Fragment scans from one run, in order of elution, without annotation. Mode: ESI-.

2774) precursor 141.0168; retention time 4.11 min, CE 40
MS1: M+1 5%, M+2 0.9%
61.0181 100
60.0172 12
59.0139 100

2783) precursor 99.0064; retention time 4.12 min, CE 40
93.6826 3
82.2220 4
72.3859 3
59.0138 100

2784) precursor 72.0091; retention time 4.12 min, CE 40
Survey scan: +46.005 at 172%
72.0092 100
59.3388 6

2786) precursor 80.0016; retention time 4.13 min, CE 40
80.0015 100
65.2739 18
57.6705 16

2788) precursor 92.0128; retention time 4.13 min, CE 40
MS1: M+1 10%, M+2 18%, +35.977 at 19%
67.9994 20
66.0098 100
65.0146 58

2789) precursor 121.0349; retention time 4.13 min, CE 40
121.0368 100
110.0693 8
94.0242 18
94.0178 12
93.0207 9
67.9176 8
65.0146 9

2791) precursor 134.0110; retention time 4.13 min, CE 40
134.0107 100
107.0365 84
107.0244 29
92.0260 24
66.0101 48

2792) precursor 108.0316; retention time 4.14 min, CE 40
108.0314 100
105.3497 15
66.0099 50
54.5824 13

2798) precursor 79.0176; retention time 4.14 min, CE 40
79.0176 100
55.1784 9
53.2999 9
51.6114 12
50.8269 10

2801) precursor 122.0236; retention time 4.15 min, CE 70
66.0100 100
59.2168 79
50.1251 85

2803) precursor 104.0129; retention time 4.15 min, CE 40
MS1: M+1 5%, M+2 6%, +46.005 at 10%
104.0131 100
95.9274 8

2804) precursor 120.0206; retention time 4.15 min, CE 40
93.0207 100
76.0290 4
74.0249 2
66.0098 14

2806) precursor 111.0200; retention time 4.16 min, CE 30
111.0298 22
111.0201 100

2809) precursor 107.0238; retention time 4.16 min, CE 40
107.0242 100
88.9191 31
66.0099 74

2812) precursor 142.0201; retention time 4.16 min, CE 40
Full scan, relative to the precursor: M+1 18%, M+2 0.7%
117.0210 12
90.0099 8
62.0214 30
61.9884 100
61.0180 23
60.0173 29
59.0140 22

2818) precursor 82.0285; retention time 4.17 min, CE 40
82.0284 100
75.4978 12
73.6444 11
65.8280 11
55.9084 11

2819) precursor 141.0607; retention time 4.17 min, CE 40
59.0138 100

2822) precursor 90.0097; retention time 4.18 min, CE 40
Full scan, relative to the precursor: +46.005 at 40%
90.0097 100
89.9259 21

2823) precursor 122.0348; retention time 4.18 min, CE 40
122.0350 100
67.0178 21
66.0100 20

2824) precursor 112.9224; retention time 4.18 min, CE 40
112.9230 82
95.3910 22
83.1949 20
81.4735 22
69.4104 21
68.9956 100
62.1154 22
50.5097 19

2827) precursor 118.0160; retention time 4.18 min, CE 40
118.0159 5
90.0099 2
74.0248 100
72.0091 6

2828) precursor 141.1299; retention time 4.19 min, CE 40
59.0139 100

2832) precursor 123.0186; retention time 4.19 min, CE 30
117.2358 25
110.2848 27
79.9577 100

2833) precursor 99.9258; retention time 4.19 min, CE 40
99.9259 100
95.9129 4
59.6127 5

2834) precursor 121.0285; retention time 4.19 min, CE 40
121.0286 100
111.9010 15
94.0243 35
94.0175 19
93.0206 35
93.0092 14
65.0145 28

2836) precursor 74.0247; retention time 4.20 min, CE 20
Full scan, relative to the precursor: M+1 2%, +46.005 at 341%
74.0248 100
66.2207 2

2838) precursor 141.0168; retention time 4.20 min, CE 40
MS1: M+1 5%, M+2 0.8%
61.0181 97
60.0172 12
59.0139 100

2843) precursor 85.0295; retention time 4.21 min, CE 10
85.0296 7
85.0043 45
84.9907 100
84.9516 3

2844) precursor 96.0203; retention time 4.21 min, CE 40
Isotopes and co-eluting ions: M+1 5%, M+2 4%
96.0204 100

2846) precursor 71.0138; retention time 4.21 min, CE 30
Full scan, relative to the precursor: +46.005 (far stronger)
71.0139 100
61.2380 46

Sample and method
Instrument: Thermo Orbitrap Exploris 120
Run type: pooled QC
This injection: chromatography: HILIC; Atlantis Premier BEH Z-HILIC Column (2.1 × 100 mm, 1.7 μm); material: Colon
Study: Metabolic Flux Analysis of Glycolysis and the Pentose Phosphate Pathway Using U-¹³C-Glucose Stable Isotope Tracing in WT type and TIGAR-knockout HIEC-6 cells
